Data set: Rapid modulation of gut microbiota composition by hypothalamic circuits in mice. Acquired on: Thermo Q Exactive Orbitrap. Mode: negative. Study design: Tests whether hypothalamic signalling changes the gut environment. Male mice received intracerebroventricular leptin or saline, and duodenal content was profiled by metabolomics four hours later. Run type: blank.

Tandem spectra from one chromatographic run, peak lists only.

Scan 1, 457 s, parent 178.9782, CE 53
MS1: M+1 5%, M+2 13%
  (61.233, 82)
  (84.991, 999)

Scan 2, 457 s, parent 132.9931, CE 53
  (68.996, 999)
  (78.960, 86)
  (78.980, 71)
  (91.991, 126)
  (112.987, 141)

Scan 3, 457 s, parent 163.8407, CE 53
  (61.988, 148)
  (66.010, 999)
  (137.037, 127)
  (145.864, 171)
  (163.841, 274)

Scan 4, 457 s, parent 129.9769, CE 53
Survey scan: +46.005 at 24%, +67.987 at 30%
  (58.725, 43)
  (61.988, 999)
  (91.993, 51)
  (107.835, 48)
  (108.440, 42)

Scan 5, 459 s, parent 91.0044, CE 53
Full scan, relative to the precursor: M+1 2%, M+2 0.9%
  (50.281, 869)
  (53.346, 891)
  (53.594, 854)
  (80.441, 999)
  (84.770, 923)

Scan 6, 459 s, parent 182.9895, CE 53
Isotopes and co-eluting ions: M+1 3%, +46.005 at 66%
  (68.996, 999)
  (112.987, 272)

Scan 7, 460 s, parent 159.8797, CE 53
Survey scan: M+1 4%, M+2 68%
  (57.016, 45)
  (57.933, 53)
  (59.927, 50)
  (61.988, 999)
  (91.992, 104)
  (110.079, 54)
  (141.870, 960)
  (159.880, 774)

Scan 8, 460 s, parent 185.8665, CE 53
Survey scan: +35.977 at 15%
  (61.988, 999)
  (91.989, 79)
  (91.994, 42)
  (139.874, 590)
  (139.904, 109)
  (157.885, 357)
  (185.867, 58)

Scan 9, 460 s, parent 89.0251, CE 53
  (52.560, 125)
  (54.199, 144)
  (55.113, 132)
  (60.993, 134)
  (73.370, 137)
  (89.025, 999)

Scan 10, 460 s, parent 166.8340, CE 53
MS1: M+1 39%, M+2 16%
  (60.978, 154)
  (68.996, 676)
  (69.010, 177)
  (75.077, 117)
  (82.956, 141)
  (91.988, 156)
  (113.968, 166)
  (166.834, 999)

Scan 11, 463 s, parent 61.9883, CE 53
  (61.988, 999)

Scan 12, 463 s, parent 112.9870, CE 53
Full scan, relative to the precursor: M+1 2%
  (68.996, 999)

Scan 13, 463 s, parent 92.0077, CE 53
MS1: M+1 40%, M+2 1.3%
  (51.210, 933)
  (51.917, 802)
  (54.398, 846)
  (54.695, 831)
  (58.848, 836)
  (67.759, 746)
  (74.255, 999)
  (84.351, 758)

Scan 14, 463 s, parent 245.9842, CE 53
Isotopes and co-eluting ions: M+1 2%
  (61.988, 999)

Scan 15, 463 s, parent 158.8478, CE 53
  (55.467, 96)
  (61.988, 128)
  (62.115, 100)
  (68.996, 610)
  (96.138, 120)
  (158.848, 999)

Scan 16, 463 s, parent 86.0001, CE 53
  (53.298, 56)
  (56.728, 60)
  (59.114, 68)
  (86.000, 999)

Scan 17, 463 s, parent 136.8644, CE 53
  (65.999, 46)
  (91.993, 40)
  (92.921, 79)
  (93.035, 38)
  (108.901, 40)
  (113.131, 41)
  (136.864, 999)

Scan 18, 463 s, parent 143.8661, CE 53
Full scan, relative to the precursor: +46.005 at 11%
  (91.989, 827)
  (91.994, 501)
  (112.054, 536)
  (118.078, 581)
  (143.866, 999)

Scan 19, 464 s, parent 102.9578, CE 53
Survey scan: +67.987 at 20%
  (52.060, 260)
  (59.014, 643)
  (61.989, 999)
  (63.925, 255)
  (68.985, 228)
  (93.945, 267)

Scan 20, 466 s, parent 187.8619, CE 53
  (61.988, 999)
  (141.869, 715)
  (159.880, 473)
  (187.862, 79)

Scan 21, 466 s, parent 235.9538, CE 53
  (61.988, 999)

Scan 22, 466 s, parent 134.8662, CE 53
  (58.594, 17)
  (59.206, 16)
  (61.131, 19)
  (75.699, 18)
  (91.352, 16)
  (91.636, 17)
  (96.859, 16)
  (111.284, 18)
  (117.330, 16)
  (134.867, 999)

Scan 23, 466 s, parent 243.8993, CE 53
  (61.988, 999)
  (89.927, 45)

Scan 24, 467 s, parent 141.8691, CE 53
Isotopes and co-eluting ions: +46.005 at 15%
  (57.915, 215)
  (80.012, 240)
  (88.972, 257)
  (91.990, 335)
  (99.927, 373)
  (141.869, 999)

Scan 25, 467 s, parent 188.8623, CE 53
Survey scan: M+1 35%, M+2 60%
  (61.988, 999)
  (91.991, 81)
  (124.893, 99)
  (141.870, 46)
  (142.869, 214)
  (160.881, 111)

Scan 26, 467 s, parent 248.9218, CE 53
  (59.961, 102)
  (61.988, 299)
  (91.991, 284)
  (99.927, 999)
  (115.922, 158)
  (130.942, 107)
  (230.087, 118)
  (240.966, 127)

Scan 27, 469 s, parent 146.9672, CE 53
  (61.988, 999)

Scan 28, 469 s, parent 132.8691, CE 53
  (60.079, 17)
  (65.054, 18)
  (68.996, 248)
  (91.988, 28)
  (91.994, 22)
  (112.987, 60)
  (132.869, 999)

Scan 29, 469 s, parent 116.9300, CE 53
  (73.030, 48)
  (91.991, 45)
  (99.927, 999)
  (116.930, 686)

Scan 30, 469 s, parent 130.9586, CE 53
  (51.017, 617)
  (51.977, 606)
  (88.059, 839)
  (91.992, 999)
  (98.062, 805)

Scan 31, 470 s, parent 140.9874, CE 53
  (61.021, 191)
  (68.996, 999)
  (78.883, 220)
  (91.989, 292)
  (91.993, 256)

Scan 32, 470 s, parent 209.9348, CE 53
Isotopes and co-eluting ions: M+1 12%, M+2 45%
  (61.988, 999)
  (74.082, 592)
  (176.029, 520)
  (199.105, 454)

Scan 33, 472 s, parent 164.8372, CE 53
  (76.065, 25)
  (91.992, 39)
  (96.961, 66)
  (164.838, 999)

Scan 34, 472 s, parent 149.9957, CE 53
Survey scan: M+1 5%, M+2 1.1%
  (50.015, 167)
  (73.704, 200)
  (74.651, 178)
  (101.481, 247)
  (106.006, 363)
  (136.715, 216)
  (149.996, 999)

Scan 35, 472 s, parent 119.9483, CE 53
  (61.988, 999)

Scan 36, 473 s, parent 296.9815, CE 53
  (61.988, 67)
  (68.996, 999)
  (79.958, 72)
  (91.990, 128)
  (106.983, 59)
  (112.987, 160)
  (137.946, 58)
  (154.948, 64)
  (214.915, 417)
  (248.922, 58)

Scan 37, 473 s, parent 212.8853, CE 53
  (61.988, 678)
  (91.992, 183)
  (120.901, 999)
  (184.903, 246)

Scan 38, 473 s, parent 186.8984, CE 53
  (61.988, 999)
  (122.896, 231)
  (141.869, 43)
  (186.899, 74)

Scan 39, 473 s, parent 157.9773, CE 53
  (61.988, 999)
  (76.871, 42)
  (139.874, 94)

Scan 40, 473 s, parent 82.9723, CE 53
  (53.115, 999)

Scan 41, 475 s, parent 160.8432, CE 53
  (53.931, 6)
  (61.988, 10)
  (75.919, 7)
  (145.087, 8)
  (160.844, 999)

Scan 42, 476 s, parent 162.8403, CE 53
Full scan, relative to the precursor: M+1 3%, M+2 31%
  (61.988, 71)
  (91.992, 14)
  (102.975, 7)
  (118.994, 9)
  (162.841, 999)

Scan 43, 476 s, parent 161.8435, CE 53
  (56.975, 80)
  (61.988, 437)
  (97.085, 123)
  (143.866, 999)
  (161.844, 420)

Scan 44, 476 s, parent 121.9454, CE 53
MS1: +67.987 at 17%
  (50.057, 41)
  (61.988, 999)

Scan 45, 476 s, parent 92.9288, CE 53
  (64.007, 334)
  (65.015, 999)
  (65.999, 371)
  (92.929, 866)

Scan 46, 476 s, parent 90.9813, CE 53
  (50.464, 760)
  (53.470, 999)
  (78.757, 822)

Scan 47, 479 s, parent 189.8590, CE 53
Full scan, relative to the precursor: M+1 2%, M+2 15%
  (61.988, 999)
  (143.867, 678)
  (161.877, 470)
  (189.859, 74)

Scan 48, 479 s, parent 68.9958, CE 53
  (51.390, 925)
  (55.008, 971)
  (65.478, 999)

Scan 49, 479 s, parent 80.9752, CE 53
  (56.842, 898)
  (59.331, 999)
  (60.724, 884)

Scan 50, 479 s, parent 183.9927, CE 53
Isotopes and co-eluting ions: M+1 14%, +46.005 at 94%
  (68.996, 999)
  (69.999, 530)
  (70.060, 51)
  (112.987, 75)
  (113.990, 272)
  (119.093, 49)
  (137.907, 207)
  (161.030, 50)
  (176.967, 56)
  (177.846, 61)

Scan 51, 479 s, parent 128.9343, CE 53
  (51.661, 97)
  (55.300, 106)
  (67.753, 127)
  (68.263, 142)
  (71.351, 115)
  (82.310, 131)
  (84.176, 116)
  (84.944, 999)
  (95.330, 128)
  (115.430, 123)

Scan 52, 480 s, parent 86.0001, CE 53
  (50.174, 859)
  (56.191, 999)
  (65.866, 847)
  (74.258, 928)

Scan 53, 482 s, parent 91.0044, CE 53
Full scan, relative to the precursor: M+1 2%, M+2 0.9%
  (50.611, 785)
  (56.870, 744)
  (66.952, 759)
  (79.372, 808)
  (84.537, 999)

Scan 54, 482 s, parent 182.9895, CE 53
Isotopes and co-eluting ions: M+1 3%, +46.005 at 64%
  (68.996, 999)
  (112.987, 278)

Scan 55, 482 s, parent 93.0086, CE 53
  (53.980, 273)
  (54.966, 249)
  (64.007, 489)
  (65.015, 616)
  (79.910, 293)
  (93.010, 999)

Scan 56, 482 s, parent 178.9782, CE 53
  (53.942, 81)
  (84.991, 999)
  (91.990, 157)
  (131.988, 104)

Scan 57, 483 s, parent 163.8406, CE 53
  (66.010, 999)
  (90.037, 120)
  (139.022, 158)
  (145.864, 262)
  (146.047, 129)
  (163.841, 410)

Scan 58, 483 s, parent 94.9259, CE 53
  (56.837, 402)
  (58.262, 458)
  (65.673, 458)
  (66.905, 378)
  (81.684, 445)
  (89.636, 478)
  (94.926, 999)

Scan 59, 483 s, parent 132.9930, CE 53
  (63.050, 98)
  (68.996, 999)
  (112.987, 193)

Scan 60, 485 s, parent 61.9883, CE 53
  (61.988, 999)

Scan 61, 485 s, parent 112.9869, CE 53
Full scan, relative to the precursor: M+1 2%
  (68.996, 999)

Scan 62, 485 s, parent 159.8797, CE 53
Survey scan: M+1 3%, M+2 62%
  (61.988, 999)
  (91.991, 116)
  (141.869, 698)
  (159.880, 517)

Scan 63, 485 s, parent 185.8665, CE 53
  (61.988, 999)
  (139.874, 601)
  (139.904, 95)
  (157.885, 395)
  (180.221, 42)
  (185.866, 57)

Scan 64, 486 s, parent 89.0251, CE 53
  (53.770, 95)
  (56.037, 94)
  (56.751, 93)
  (62.720, 85)
  (71.127, 115)
  (89.025, 999)

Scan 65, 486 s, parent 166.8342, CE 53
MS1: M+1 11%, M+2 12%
  (56.993, 218)
  (68.996, 838)
  (69.010, 347)
  (75.050, 209)
  (166.835, 999)

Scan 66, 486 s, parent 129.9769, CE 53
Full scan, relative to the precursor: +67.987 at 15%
  (61.988, 999)
  (74.484, 54)
  (78.514, 44)
  (89.434, 55)
  (97.960, 48)
  (106.755, 48)
  (122.429, 47)

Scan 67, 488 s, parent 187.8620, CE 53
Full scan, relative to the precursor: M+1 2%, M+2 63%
  (61.988, 999)
  (141.870, 715)
  (159.880, 481)
  (187.862, 62)

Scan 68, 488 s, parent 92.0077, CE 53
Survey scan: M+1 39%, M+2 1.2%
  (56.352, 999)

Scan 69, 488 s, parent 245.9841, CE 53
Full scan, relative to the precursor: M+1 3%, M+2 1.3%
  (61.988, 999)

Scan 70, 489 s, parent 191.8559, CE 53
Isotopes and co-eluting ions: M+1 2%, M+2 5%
  (61.988, 999)
  (66.010, 45)
  (145.864, 538)
  (163.874, 356)
  (191.857, 53)

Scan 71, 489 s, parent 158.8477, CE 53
  (61.988, 132)
  (68.996, 509)
  (89.499, 97)
  (158.848, 999)

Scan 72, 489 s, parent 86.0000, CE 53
  (54.811, 75)
  (60.218, 71)
  (68.864, 80)
  (74.985, 63)
  (86.000, 999)

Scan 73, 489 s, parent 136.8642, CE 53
  (51.305, 46)
  (52.594, 61)
  (53.276, 48)
  (63.762, 55)
  (66.724, 54)
  (67.224, 54)
  (91.994, 61)
  (92.921, 65)
  (115.748, 63)
  (136.864, 999)

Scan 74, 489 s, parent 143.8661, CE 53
  (50.206, 555)
  (73.625, 630)
  (99.035, 709)
  (107.222, 679)
  (141.089, 620)
  (143.867, 999)

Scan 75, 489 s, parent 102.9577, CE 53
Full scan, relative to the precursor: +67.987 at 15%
  (59.014, 713)
  (61.988, 999)
  (75.031, 305)
  (77.059, 333)

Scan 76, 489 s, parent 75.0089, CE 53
  (67.041, 82)
  (75.009, 999)

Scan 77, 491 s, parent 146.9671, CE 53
  (61.988, 999)

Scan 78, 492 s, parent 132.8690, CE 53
  (68.996, 273)
  (91.991, 53)
  (112.987, 40)
  (120.949, 23)
  (132.869, 999)

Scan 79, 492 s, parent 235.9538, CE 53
  (61.988, 999)

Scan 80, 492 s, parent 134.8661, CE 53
  (53.377, 17)
  (56.114, 18)
  (75.617, 22)
  (81.534, 21)
  (93.018, 23)
  (107.365, 20)
  (110.967, 24)
  (134.867, 999)

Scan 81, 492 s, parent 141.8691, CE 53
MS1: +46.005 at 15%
  (50.249, 323)
  (52.820, 394)
  (91.990, 911)
  (99.755, 423)
  (141.869, 999)

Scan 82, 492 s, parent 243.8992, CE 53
  (61.988, 999)

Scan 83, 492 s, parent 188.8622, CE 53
  (61.988, 999)
  (62.985, 72)
  (91.990, 97)
  (124.893, 113)
  (142.870, 248)
  (157.011, 46)
  (160.881, 152)

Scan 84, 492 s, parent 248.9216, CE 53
  (53.081, 90)
  (61.988, 253)
  (90.891, 104)
  (91.989, 132)
  (91.993, 207)
  (99.927, 999)
  (161.982, 124)
  (235.889, 111)

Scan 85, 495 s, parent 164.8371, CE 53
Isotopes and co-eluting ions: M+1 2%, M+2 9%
  (67.031, 19)
  (73.063, 19)
  (91.991, 27)
  (96.961, 57)
  (153.912, 26)
  (164.837, 999)

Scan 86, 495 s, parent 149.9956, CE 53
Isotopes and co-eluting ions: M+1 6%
  (52.033, 147)
  (52.059, 142)
  (91.992, 348)
  (106.006, 366)
  (149.995, 999)

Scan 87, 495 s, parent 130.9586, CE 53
  (55.613, 691)
  (56.570, 682)
  (58.565, 614)
  (67.346, 652)
  (68.665, 703)
  (81.444, 773)
  (86.691, 999)
  (86.941, 963)
  (91.990, 975)
  (106.179, 698)

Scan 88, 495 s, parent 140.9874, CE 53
  (58.083, 173)
  (67.010, 164)
  (68.996, 999)
  (76.970, 298)
  (91.990, 403)

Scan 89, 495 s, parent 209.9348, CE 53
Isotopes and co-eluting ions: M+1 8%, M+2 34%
  (61.989, 871)
  (87.082, 999)
  (122.971, 996)
  (166.189, 964)

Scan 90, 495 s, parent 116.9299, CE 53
  (91.989, 62)
  (91.994, 62)
  (99.927, 999)
  (116.930, 490)

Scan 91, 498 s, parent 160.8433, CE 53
  (61.988, 33)
  (91.993, 42)
  (105.140, 32)
  (158.103, 25)
  (160.843, 999)

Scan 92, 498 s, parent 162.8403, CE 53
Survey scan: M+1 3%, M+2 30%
  (61.988, 61)
  (91.988, 28)
  (91.993, 45)
  (110.146, 21)
  (118.994, 49)
  (162.841, 999)

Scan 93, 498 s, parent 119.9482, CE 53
  (61.988, 999)
  (91.991, 85)

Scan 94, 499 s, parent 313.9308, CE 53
  (61.988, 999)
  (91.992, 44)

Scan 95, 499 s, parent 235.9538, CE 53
  (61.988, 999)
  (62.985, 45)
  (91.990, 40)

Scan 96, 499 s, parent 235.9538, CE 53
  (61.988, 999)
  (63.993, 49)
  (91.992, 40)

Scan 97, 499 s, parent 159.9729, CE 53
  (61.988, 999)
  (141.870, 78)

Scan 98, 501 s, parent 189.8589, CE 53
  (61.988, 999)
  (75.042, 79)
  (81.093, 70)
  (90.020, 70)
  (91.989, 90)
  (91.994, 152)
  (134.148, 80)
  (143.867, 458)
  (161.877, 296)
  (189.858, 99)

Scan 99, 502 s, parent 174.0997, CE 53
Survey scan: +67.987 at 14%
  (75.013, 322)
  (77.970, 136)
  (91.988, 144)
  (91.993, 197)
  (126.868, 97)
  (155.949, 999)
  (156.077, 552)
  (174.100, 514)

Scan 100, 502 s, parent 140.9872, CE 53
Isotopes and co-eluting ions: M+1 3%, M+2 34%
  (53.223, 816)
  (71.149, 937)
  (73.575, 958)
  (95.339, 956)
  (98.907, 999)

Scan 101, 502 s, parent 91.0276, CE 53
  (54.523, 775)
  (65.881, 999)
  (74.907, 851)
  (85.079, 946)

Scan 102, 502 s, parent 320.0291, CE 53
  (75.013, 504)
  (87.926, 766)
  (91.990, 999)
  (200.167, 311)
  (230.034, 486)
  (298.017, 358)

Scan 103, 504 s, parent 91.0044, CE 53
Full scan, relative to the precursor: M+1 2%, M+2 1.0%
  (55.899, 799)
  (60.977, 834)
  (81.990, 999)
  (85.122, 931)

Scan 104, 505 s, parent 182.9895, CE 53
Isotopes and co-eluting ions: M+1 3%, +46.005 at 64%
  (68.996, 999)
  (112.987, 286)

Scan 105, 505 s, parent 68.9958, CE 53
  (51.117, 763)
  (52.202, 739)
  (60.377, 845)
  (65.788, 999)

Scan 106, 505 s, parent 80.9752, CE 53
  (80.917, 999)

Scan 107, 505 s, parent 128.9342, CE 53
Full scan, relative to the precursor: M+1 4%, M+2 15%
  (50.473, 92)
  (55.547, 102)
  (62.698, 83)
  (79.706, 91)
  (84.943, 999)
  (91.866, 107)
  (91.990, 186)

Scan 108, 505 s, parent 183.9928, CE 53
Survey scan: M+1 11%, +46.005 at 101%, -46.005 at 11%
  (63.924, 40)
  (68.996, 999)
  (69.999, 555)
  (112.987, 154)
  (113.990, 184)
  (137.906, 79)
  (162.962, 45)
  (168.098, 57)

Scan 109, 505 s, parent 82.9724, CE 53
  (51.556, 999)

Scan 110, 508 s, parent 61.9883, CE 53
  (61.988, 999)

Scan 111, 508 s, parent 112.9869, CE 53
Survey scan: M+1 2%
  (68.996, 999)
  (112.987, 42)

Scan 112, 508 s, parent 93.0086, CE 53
  (64.007, 262)
  (65.015, 990)
  (65.999, 429)
  (93.010, 999)

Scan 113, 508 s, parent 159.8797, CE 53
  (61.988, 999)
  (62.908, 42)
  (141.869, 648)
  (159.880, 375)

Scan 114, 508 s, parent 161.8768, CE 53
  (61.988, 578)
  (91.992, 212)
  (143.866, 999)
  (161.877, 652)

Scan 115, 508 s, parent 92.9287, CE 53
  (64.007, 264)
  (65.015, 693)
  (65.999, 230)
  (92.929, 999)

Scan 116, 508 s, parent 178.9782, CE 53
  (64.908, 71)
  (78.071, 77)
  (84.991, 999)
  (131.906, 88)
  (165.089, 79)

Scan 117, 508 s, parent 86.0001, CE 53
  (53.216, 979)
  (58.139, 885)
  (59.597, 849)
  (62.045, 961)
  (70.796, 999)
  (75.280, 949)

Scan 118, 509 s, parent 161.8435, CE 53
  (61.989, 298)
  (91.990, 143)
  (124.927, 85)
  (143.866, 999)
  (161.845, 386)
